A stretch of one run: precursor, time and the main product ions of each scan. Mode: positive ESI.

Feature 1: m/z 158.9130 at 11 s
  94.954 13%
  97.961 14%
  100.043 35%
  105.067 44%
  116.063 17%
  117.065 31%
  119.084 20%
  120.979 15%
  132.079 19%
  134.088 15%
  136.049 27%
  138.986 29%
  139.051 25%
  142.903 100%
  142.932 26%
  144.036 42%
  146.069 46%
  150.948 34%

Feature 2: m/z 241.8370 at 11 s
  113.966 75%
  115.980 100%
  129.968 58%
  137.986 92%
  145.095 87%
  157.965 91%
  159.122 71%
  168.033 68%
  173.970 86%
  181.116 95%
  185.907 58%
  187.151 61%
  192.981 86%
  201.003 60%
  202.106 59%
  205.040 71%
  207.025 56%
  224.212 60%

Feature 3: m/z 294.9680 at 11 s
  90.979 13%
  137.964 16%
  145.063 20%
  164.898 26%
  182.909 28%
  195.014 21%
  198.880 22%
  205.019 21%
  213.033 15%
  214.908 17%
  217.860 22%
  226.878 84%
  237.019 15%
  249.041 19%
  249.125 16%
  253.054 25%
  256.265 91%
  281.051 100%

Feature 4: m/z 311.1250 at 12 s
  113.961 33%
  145.021 30%
  185.051 31%
  186.901 100%
  200.864 37%
  207.872 30%
  226.055 43%
  226.868 30%
  227.003 77%
  228.230 42%
  231.040 32%
  245.044 39%
  248.016 45%
  269.086 66%
  270.082 44%
  271.098 38%
  272.078 63%
  273.050 30%

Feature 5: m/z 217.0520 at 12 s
  77.044 15%
  109.956 19%
  113.944 17%
  113.961 16%
  127.056 19%
  129.957 22%
  133.928 37%
  133.966 20%
  141.009 26%
  154.965 15%
  158.916 21%
  160.123 18%
  160.918 16%
  178.019 15%
  183.936 33%
  197.095 37%
  201.046 100%
  202.046 37%

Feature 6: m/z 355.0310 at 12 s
  59.050 24%
  111.096 25%
  195.075 45%
  214.049 26%
  225.019 39%
  229.861 24%
  233.837 23%
  250.888 23%
  253.848 42%
  254.869 39%
  267.000 28%
  267.105 24%
  269.089 30%
  315.020 25%
  339.137 23%
  340.203 25%
  340.247 100%
  341.026 65%

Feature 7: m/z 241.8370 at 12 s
  137.968 77%
  142.904 77%
  154.971 91%
  155.977 55%
  158.906 59%
  161.125 56%
  168.028 82%
  183.931 56%
  184.936 100%
  197.001 46%
  199.930 47%
  200.972 77%
  201.003 58%
  201.094 60%
  203.091 55%
  208.165 42%
  226.128 57%
  240.185 44%

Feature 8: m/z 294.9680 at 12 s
  133.103 27%
  159.887 33%
  171.870 32%
  202.047 26%
  208.992 30%
  213.022 28%
  213.894 28%
  217.857 43%
  223.101 26%
  224.879 29%
  226.870 73%
  249.941 27%
  254.090 42%
  255.067 39%
  256.263 38%
  257.069 37%
  277.239 47%
  281.054 100%

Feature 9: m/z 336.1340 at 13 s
  95.087 16%
  100.031 18%
  170.996 16%
  231.996 18%
  249.008 43%
  250.005 18%
  251.024 100%
  255.065 17%
  256.856 27%
  276.970 27%
  277.974 33%
  294.982 22%
  295.012 38%
  295.022 20%
  295.139 16%
  296.126 19%
  297.114 30%
  299.017 17%

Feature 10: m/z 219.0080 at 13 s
  95.976 57%
  131.980 20%
  138.960 16%
  139.961 19%
  141.010 58%
  151.109 14%
  163.042 47%
  164.049 16%
  165.921 19%
  166.090 14%
  173.135 14%
  178.005 20%
  179.088 24%
  179.996 18%
  183.936 14%
  201.047 100%
  203.160 14%
  204.086 17%

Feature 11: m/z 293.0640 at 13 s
  158.008 54%
  161.917 69%
  173.875 64%
  181.869 43%
  201.052 43%
  213.027 71%
  217.858 64%
  226.871 100%
  233.896 45%
  237.066 46%
  249.042 83%
  250.957 48%
  251.023 71%
  251.069 72%
  253.077 57%
  255.060 69%
  277.027 55%
  281.058 46%

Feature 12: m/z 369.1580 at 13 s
  127.993 8%
  174.881 16%
  218.871 8%
  237.052 9%
  267.001 46%
  267.889 8%
  272.791 8%
  284.099 11%
  286.898 10%
  286.986 18%
  288.882 8%
  300.905 9%
  311.097 12%
  327.151 16%
  327.326 10%
  328.955 8%
  330.949 12%
  355.070 100%

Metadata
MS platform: Xevo TQ MS
Run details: run type: blank
Project: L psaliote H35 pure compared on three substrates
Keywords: Hyperparasite fungi
MassIVE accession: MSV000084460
